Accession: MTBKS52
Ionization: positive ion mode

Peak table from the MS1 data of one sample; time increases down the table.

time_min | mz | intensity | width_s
4.11 | 470.228 | 2.2e1 | 4
4.11 | 313.078 | 1.7e1 | 4
4.12 | 151.040 | 7.2e1 | 3
4.12 | 169.051 | 3.3e1 | 4
4.12 | 757.151 | 2.0e1 | 6
4.12 | 186.962 | 1.9e1 | 5
4.12 | 343.088 | 1.6e1 | 5
4.12 | 197.116 | 1.5e1 | 2
4.13 | 141.961 | 2.8e1 | 3
4.14 | 158.005 | 2.4e1 | 7
4.14 | 618.531 | 1.9e1 | 4
4.15 | 593.082 | 5.0e1 | 3
4.15 | 591.573 | 4.5e1 | 3
4.15 | 1153.184 | 4.3e1 | 2
4.15 | 1132.223 | 1.7e1 | 3
4.15 | 592.224 | 1.6e1 | 6
4.16 | 1747.228 | 6.8e1 | 2
4.16 | 610.223 | 6.5e1 | 2
4.16 | 664.029 | 5.9e1 | 3
4.16 | 900.584 | 2.3e1 | 4
4.17 | 620.047 | 2.3e1 | 4
4.19 | 111.027 | 2.1e1 | 4
4.21 | 634.186 | 5.4e1 | 2
4.21 | 130.014 | 1.5e1 | 6
4.22 | 177.058 | 4.2e1 | 6
4.22 | 141.963 | 3.2e1 | 9
4.23 | 757.160 | 7.0e1 | 5
4.24 | 130.971 | 5.1e1 | 12
4.24 | 655.138 | 3.3e1 | 5
4.24 | 592.207 | 1.8e1 | 3
4.25 | 610.221 | 8.1e1 | 4
4.25 | 186.960 | 2.5e1 | 5
4.26 | 237.184 | 8.0e1 | 3
4.28 | 1211.213 | 4.7e1 | 2
4.28 | 1213.178 | 4.1e1 | 3
4.28 | 1837.248 | 3.8e1 | 3
4.28 | 339.059 | 3.2e1 | 7
4.28 | 738.103 | 1.9e1 | 2
4.29 | 470.227 | 7.1e1 | 3
4.29 | 598.348 | 6.4e1 | 4
4.29 | 737.090 | 4.0e1 | 3
4.29 | 325.031 | 2.5e1 | 2
4.29 | 1060.428 | 2.5e1 | 3
4.29 | 1247.144 | 2.4e1 | 3
4.29 | 647.047 | 1.5e1 | 3
4.29 | 614.099 | 1.5e1 | 5
4.30 | 636.201 | 5.7e1 | 2
4.30 | 594.110 | 4.2e1 | 2
4.30 | 450.177 | 1.5e1 | 4
4.31 | 536.204 | 3.8e1 | 3
4.32 | 577.121 | 6.5e1 | 3
4.34 | 111.024 | 3.1e1 | 45
4.35 | 130.970 | 4.4e1 | 5
4.35 | 611.126 | 3.4e1 | 7
4.35 | 141.961 | 2.9e1 | 5
4.38 | 518.185 | 3.3e1 | 3
4.39 | 811.048 | 7.7e1 | 3
4.39 | 536.195 | 4.7e1 | 5
4.40 | 755.125 | 4.3e1 | 3
4.40 | 485.207 | 3.2e1 | 3
4.41 | 809.118 | 3.1e1 | 4
4.41 | 340.036 | 2.5e1 | 5
4.41 | 1302.159 | 7.6e1 | 3
4.41 | 647.115 | 7.0e1 | 3
4.41 | 840.059 | 3.9e1 | 2
4.42 | 819.135 | 8.0e1 | 3
4.43 | 801.123 | 4.8e1 | 3
4.43 | 768.035 | 1.8e1 | 5
4.44 | 219.098 | 7.4e1 | 3
4.44 | 128.957 | 3.5e1 | 4
4.45 | 130.013 | 1.5e1 | 5
4.46 | 186.962 | 2.8e1 | 4
4.46 | 804.036 | 6.0e1 | 3
4.46 | 738.070 | 1.8e1 | 4
4.47 | 468.206 | 3.1e1 | 3
4.47 | 578.119 | 2.3e1 | 8
4.47 | 737.687 | 2.1e1 | 5
4.47 | 600.232 | 1.5e1 | 2
4.48 | 736.693 | 5.3e1 | 3
4.48 | 249.108 | 2.0e1 | 4
4.49 | 496.192 | 7.2e1 | 2
4.49 | 611.122 | 4.4e1 | 5
4.49 | 580.149 | 3.6e1 | 5
4.49 | 102.022 | 1.4e1 | 4
4.50 | 235.175 | 1.8e1 | 7
4.51 | 596.141 | 7.4e1 | 6
4.51 | 374.211 | 3.8e1 | 4
4.51 | 803.178 | 1.7e1 | 3
4.52 | 186.957 | 2.5e1 | 4
4.52 | 717.080 | 1.7e1 | 3
4.52 | 182.974 | 1.7e1 | 5
4.53 | 715.092 | 8.1e1 | 3
4.53 | 626.143 | 7.0e1 | 3
4.53 | 593.142 | 5.6e1 | 3
4.53 | 686.092 | 1.6e1 | 3
4.54 | 279.166 | 7.6e1 | 4
4.54 | 169.980 | 1.6e1 | 3
4.55 | 577.121 | 5.6e1 | 6
4.55 | 147.048 | 2.3e1 | 3
4.56 | 111.024 | 3.8e1 | 11
4.57 | 496.189 | 6.2e1 | 3
4.57 | 128.955 | 4.3e1 | 6
4.57 | 758.134 | 2.5e1 | 4
4.57 | 511.158 | 2.2e1 | 5
4.57 | 344.245 | 2.7e1 | 3
4.57 | 130.010 | 1.9e1 | 11
4.58 | 609.148 | 5.1e1 | 5
4.58 | 102.021 | 1.8e1 | 8
4.59 | 158.008 | 3.1e1 | 8
4.60 | 579.129 | 4.2e1 | 4
4.61 | 163.132 | 5.5e1 | 5
4.62 | 363.125 | 4.9e1 | 3
4.63 | 163.135 | 6.4e1 | 3
4.63 | 370.224 | 5.5e1 | 4
4.63 | 596.124 | 4.4e1 | 6
4.63 | 339.063 | 3.1e1 | 3
4.63 | 565.135 | 2.7e1 | 4
4.63 | 419.129 | 2.4e1 | 6
4.63 | 671.142 | 2.4e1 | 6
4.64 | 369.102 | 3.7e1 | 3
4.64 | 401.121 | 2.2e1 | 5
4.66 | 521.166 | 4.8e1 | 3
4.67 | 596.134 | 4.9e1 | 7
4.67 | 789.149 | 2.6e1 | 3
4.68 | 303.035 | 3.2e1 | 4
4.68 | 289.978 | 3.1e1 | 4
4.68 | 313.132 | 5.0e1 | 3
4.68 | 540.215 | 4.4e1 | 3
4.68 | 578.130 | 3.3e1 | 8
4.68 | 374.991 | 3.3e1 | 3
4.68 | 318.173 | 2.1e1 | 3
4.70 | 546.089 | 1.6e1 | 6
4.71 | 111.993 | 1.9e1 | 7
4.72 | 112.021 | 1.7e1 | 6
4.73 | 533.179 | 2.8e1 | 5
4.73 | 130.015 | 1.6e1 | 6
4.74 | 699.344 | 2.3e1 | 3
4.75 | 339.086 | 5.4e1 | 3
4.75 | 625.136 | 3.6e1 | 9
4.76 | 158.004 | 3.6e1 | 35
4.78 | 186.954 | 3.5e1 | 4
4.79 | 128.954 | 4.7e1 | 10
4.79 | 141.964 | 4.1e1 | 28
4.81 | 503.161 | 2.0e1 | 3
4.83 | 757.968 | 2.9e1 | 3
4.84 | 374.987 | 6.7e1 | 2
4.84 | 165.055 | 6.1e1 | 2
4.84 | 679.070 | 2.9e1 | 5
4.85 | 823.143 | 7.2e1 | 3
4.85 | 854.069 | 5.7e1 | 4
4.85 | 1625.202 | 2.9e1 | 2
4.85 | 1624.223 | 2.9e1 | 4
4.85 | 679.052 | 2.2e1 | 5
4.86 | 1571.290 | 7.4e1 | 3
4.86 | 763.128 | 4.1e1 | 5
4.86 | 1564.227 | 3.5e1 | 4
4.86 | 815.124 | 3.1e1 | 4
4.87 | 1594.199 | 6.5e1 | 4
4.87 | 1565.201 | 5.2e1 | 3
4.87 | 1512.268 | 4.8e1 | 3
4.87 | 813.130 | 4.4e1 | 5
4.87 | 783.117 | 3.7e1 | 5
4.87 | 782.603 | 3.1e1 | 4
4.87 | 786.155 | 2.4e1 | 4
4.87 | 787.150 | 2.0e1 | 5
4.87 | 829.058 | 1.9e1 | 4
4.88 | 211.130 | 3.3e1 | 6
4.88 | 828.079 | 2.3e1 | 4
4.89 | 785.137 | 3.9e1 | 3
4.89 | 648.038 | 3.6e1 | 3
4.89 | 809.102 | 3.5e1 | 6
4.89 | 339.094 | 1.5e1 | 3
4.91 | 709.056 | 2.3e1 | 3
4.92 | 463.101 | 4.2e1 | 3
4.94 | 175.149 | 4.6e1 | 3
4.94 | 596.132 | 4.0e1 | 4
4.95 | 130.970 | 5.5e1 | 29
4.95 | 207.063 | 5.0e1 | 3
4.96 | 567.142 | 7.6e1 | 4
4.96 | 579.132 | 4.9e1 | 6
4.96 | 130.013 | 1.6e1 | 8
4.97 | 624.239 | 5.4e1 | 8
4.97 | 186.959 | 3.1e1 | 10
4.98 | 578.120 | 6.0e1 | 8
4.98 | 182.190 | 5.9e1 | 4
4.98 | 673.136 | 1.9e1 | 5
4.99 | 102.019 | 1.9e1 | 18
5.00 | 487.186 | 7.9e1 | 4
5.00 | 672.153 | 4.2e1 | 5
5.00 | 496.248 | 1.6e1 | 3
5.00 | 111.986 | 1.5e1 | 3
5.01 | 482.220 | 2.7e1 | 2
5.02 | 112.019 | 2.1e1 | 5
5.03 | 371.189 | 7.4e1 | 4
5.03 | 638.148 | 5.0e1 | 4
5.04 | 141.966 | 3.9e1 | 3
5.04 | 801.179 | 3.6e1 | 4
5.05 | 331.070 | 6.4e1 | 6
5.07 | 341.121 | 2.5e1 | 6
5.07 | 159.971 | 1.7e1 | 5
5.07 | 596.247 | 5.5e1 | 4
5.08 | 130.015 | 1.8e1 | 3
5.08 | 112.022 | 1.6e1 | 5
5.09 | 128.954 | 4.4e1 | 5
5.10 | 163.062 | 2.0e1 | 3
5.11 | 186.958 | 3.0e1 | 6
5.12 | 447.158 | 7.4e1 | 3
5.12 | 744.154 | 4.5e1 | 5
5.13 | 141.962 | 3.7e1 | 15
5.13 | 763.111 | 2.3e1 | 3
5.14 | 787.154 | 6.2e1 | 4
5.14 | 285.163 | 4.7e1 | 2
5.14 | 553.225 | 2.2e1 | 3
5.14 | 110.022 | 1.7e1 | 6
5.14 | 876.196 | 1.5e1 | 4
5.16 | 594.232 | 8.1e1 | 10
5.17 | 130.974 | 4.9e1 | 6
5.18 | 519.212 | 8.1e1 | 5
5.18 | 655.146 | 4.1e1 | 6
5.18 | 607.124 | 3.6e1 | 3
5.18 | 799.119 | 3.5e1 | 5
5.18 | 514.260 | 2.2e1 | 4
5.18 | 945.728 | 2.2e1 | 4
5.19 | 283.145 | 7.0e1 | 2
5.19 | 503.160 | 6.5e1 | 4
5.21 | 357.122 | 7.4e1 | 3
5.21 | 341.130 | 3.3e1 | 4
5.21 | 112.021 | 2.0e1 | 10
5.22 | 786.158 | 2.2e1 | 5
5.22 | 102.022 | 1.5e1 | 4
5.23 | 209.154 | 4.8e1 | 3
5.23 | 105.039 | 4.4e1 | 4
5.26 | 858.113 | 2.2e1 | 2
5.29 | 1530.175 | 5.9e1 | 3
5.29 | 1009.146 | 5.5e1 | 3
5.29 | 494.505 | 4.7e1 | 3
5.29 | 401.145 | 4.2e1 | 7
5.29 | 1532.164 | 3.6e1 | 3
5.29 | 631.070 | 2.6e1 | 3
5.30 | 522.216 | 7.1e1 | 5
5.30 | 588.049 | 6.8e1 | 5
5.30 | 592.017 | 6.4e1 | 4
5.30 | 1040.118 | 4.6e1 | 4
5.30 | 803.132 | 2.0e1 | 4
5.30 | 546.019 | 1.9e1 | 5
5.32 | 829.113 | 8.0e1 | 4
5.32 | 830.135 | 4.0e1 | 4
5.32 | 741.141 | 2.8e1 | 3
5.34 | 845.158 | 4.9e1 | 5
5.34 | 267.059 | 2.1e1 | 4
5.34 | 159.125 | 1.9e1 | 4
5.38 | 837.542 | 2.1e1 | 2
5.38 | 837.170 | 1.9e1 | 5
5.39 | 130.015 | 1.8e1 | 7
5.40 | 520.195 | 3.1e1 | 9
5.40 | 158.004 | 4.3e1 | 13
5.40 | 819.203 | 1.8e1 | 4
5.40 | 102.018 | 1.6e1 | 8
5.42 | 867.232 | 2.1e1 | 4
5.45 | 141.963 | 3.4e1 | 17
5.46 | 491.094 | 5.1e1 | 4
5.46 | 112.021 | 1.6e1 | 7
5.47 | 641.152 | 2.3e1 | 3
5.48 | 392.241 | 3.8e1 | 3
5.50 | 741.143 | 2.5e1 | 5
5.52 | 653.152 | 1.7e1 | 4
5.53 | 671.160 | 6.2e1 | 4
5.53 | 771.167 | 5.2e1 | 7
5.54 | 285.157 | 2.0e1 | 3
5.55 | 715.152 | 3.8e1 | 4
5.57 | 751.011 | 2.7e1 | 3
5.59 | 113.969 | 6.2e1 | 56
5.60 | 791.217 | 3.0e1 | 5
5.61 | 497.180 | 3.2e1 | 4
5.61 | 112.023 | 1.7e1 | 6
5.61 | 186.957 | 3.6e1 | 25
5.61 | 677.167 | 2.2e1 | 6
5.62 | 130.011 | 1.8e1 | 22
5.63 | 468.210 | 6.4e1 | 2
5.66 | 997.220 | 3.2e1 | 6
5.66 | 429.100 | 2.3e1 | 4
5.66 | 169.978 | 2.0e1 | 7
5.66 | 102.021 | 1.5e1 | 4
5.67 | 437.141 | 5.2e1 | 3
5.67 | 158.007 | 3.5e1 | 25
5.68 | 283.143 | 2.9e1 | 2
5.68 | 770.160 | 2.8e1 | 3
5.68 | 767.241 | 1.8e1 | 3
5.71 | 741.151 | 6.7e1 | 3
5.72 | 768.248 | 2.6e1 | 3
5.72 | 154.990 | 1.5e1 | 6
5.72 | 186.955 | 3.3e1 | 6
5.72 | 102.019 | 1.7e1 | 9
5.73 | 773.185 | 5.9e1 | 3
5.73 | 817.158 | 2.9e1 | 7
5.73 | 112.022 | 1.6e1 | 3
5.74 | 141.960 | 3.6e1 | 6
5.75 | 285.164 | 8.0e1 | 4
5.77 | 330.064 | 4.4e1 | 3
5.77 | 437.166 | 1.9e1 | 3
5.78 | 158.003 | 2.9e1 | 7
5.78 | 519.208 | 2.4e1 | 5
5.80 | 659.113 | 4.1e1 | 5
5.81 | 927.055 | 2.8e1 | 4
5.83 | 219.098 | 4.2e1 | 4
5.83 | 112.017 | 2.0e1 | 10
5.83 | 1054.418 | 1.9e1 | 5
5.85 | 110.022 | 2.1e1 | 13
5.86 | 113.969 | 7.4e1 | 85
5.86 | 141.961 | 5.0e1 | 3
5.89 | 329.971 | 6.6e1 | 2
5.89 | 121.035 | 3.4e1 | 3
5.90 | 233.983 | 2.5e1 | 2
5.91 | 831.169 | 4.1e1 | 3
5.93 | 689.160 | 6.8e1 | 5
5.93 | 358.133 | 6.5e1 | 4
5.93 | 311.121 | 3.2e1 | 3
5.94 | 717.154 | 3.4e1 | 4
5.96 | 102.021 | 1.7e1 | 8
5.97 | 801.175 | 2.7e1 | 2
5.98 | 687.148 | 3.4e1 | 4
5.98 | 141.964 | 3.2e1 | 8
5.98 | 1571.829 | 2.5e1 | 4
5.98 | 112.021 | 2.0e1 | 9
6.00 | 282.051 | 4.2e1 | 4
6.00 | 158.007 | 3.5e1 | 4
6.00 | 171.996 | 1.6e1 | 6
6.00 | 193.118 | 3.8e1 | 4
6.04 | 719.174 | 2.4e1 | 5
6.05 | 641.134 | 1.8e1 | 3
6.06 | 557.124 | 1.8e1 | 3
6.07 | 102.019 | 1.8e1 | 12
6.08 | 115.968 | 1.7e1 | 15
6.09 | 331.073 | 4.4e1 | 6
6.09 | 761.149 | 3.2e1 | 4
6.10 | 527.123 | 5.1e1 | 4
6.11 | 515.106 | 2.5e1 | 3
6.12 | 629.091 | 7.4e1 | 3
6.12 | 570.305 | 7.3e1 | 10
6.13 | 141.962 | 3.7e1 | 6
6.15 | 528.263 | 2.2e1 | 6
6.16 | 193.122 | 3.2e1 | 3
6.16 | 112.022 | 2.9e1 | 14
6.20 | 158.004 | 3.6e1 | 17
6.22 | 659.153 | 4.7e1 | 4
6.23 | 659.163 | 5.7e1 | 4
6.23 | 643.124 | 3.4e1 | 3
6.25 | 227.016 | 1.8e1 | 4
6.26 | 186.953 | 3.9e1 | 8
6.26 | 473.207 | 1.6e1 | 4
6.27 | 130.969 | 5.6e1 | 5
6.27 | 271.181 | 1.6e1 | 3
6.27 | 479.111 | 1.7e1 | 4
6.28 | 509.110 | 5.6e1 | 4
6.29 | 527.130 | 2.1e1 | 4
6.29 | 154.991 | 1.6e1 | 3
6.31 | 209.150 | 3.7e1 | 4
6.32 | 431.111 | 6.5e1 | 5
6.32 | 400.196 | 1.7e1 | 3
6.33 | 613.115 | 5.3e1 | 4
6.33 | 161.134 | 4.3e1 | 5
6.33 | 197.151 | 3.7e1 | 4
6.33 | 614.127 | 2.2e1 | 2
6.33 | 102.019 | 1.5e1 | 5
6.34 | 670.129 | 3.5e1 | 4
6.35 | 457.092 | 5.5e1 | 3
6.36 | 478.122 | 5.7e1 | 4
6.37 | 442.238 | 4.8e1 | 4
6.37 | 158.008 | 2.9e1 | 4
6.40 | 141.965 | 4.4e1 | 8
6.40 | 169.981 | 1.8e1 | 4
6.43 | 110.024 | 2.0e1 | 23
6.44 | 269.127 | 3.5e1 | 7
6.44 | 195.134 | 2.7e1 | 5
6.44 | 130.016 | 1.9e1 | 13
6.45 | 111.987 | 1.6e1 | 4
6.48 | 130.971 | 6.6e1 | 90
6.48 | 186.957 | 4.4e1 | 27
6.55 | 699.149 | 1.9e1 | 4
6.55 | 169.977 | 1.5e1 | 5
6.58 | 158.002 | 3.6e1 | 8
6.62 | 169.981 | 1.7e1 | 4
6.68 | 128.956 | 5.9e1 | 52
6.68 | 115.968 | 1.6e1 | 5
6.71 | 111.989 | 2.6e1 | 11
6.76 | 141.962 | 4.2e1 | 15
6.76 | 158.000 | 3.7e1 | 6
6.76 | 111.986 | 2.1e1 | 3
6.78 | 130.971 | 6.4e1 | 20
6.78 | 102.020 | 1.7e1 | 10
6.78 | 111.523 | 1.5e1 | 4
6.81 | 110.021 | 2.4e1 | 9
6.82 | 158.008 | 3.0e1 | 3
6.82 | 156.973 | 1.7e1 | 7
6.86 | 128.955 | 5.6e1 | 25
6.87 | 111.024 | 7.1e1 | 77
6.87 | 114.976 | 1.5e1 | 5
6.88 | 154.994 | 1.7e1 | 6
6.91 | 141.962 | 3.9e1 | 18
6.91 | 115.969 | 1.8e1 | 7
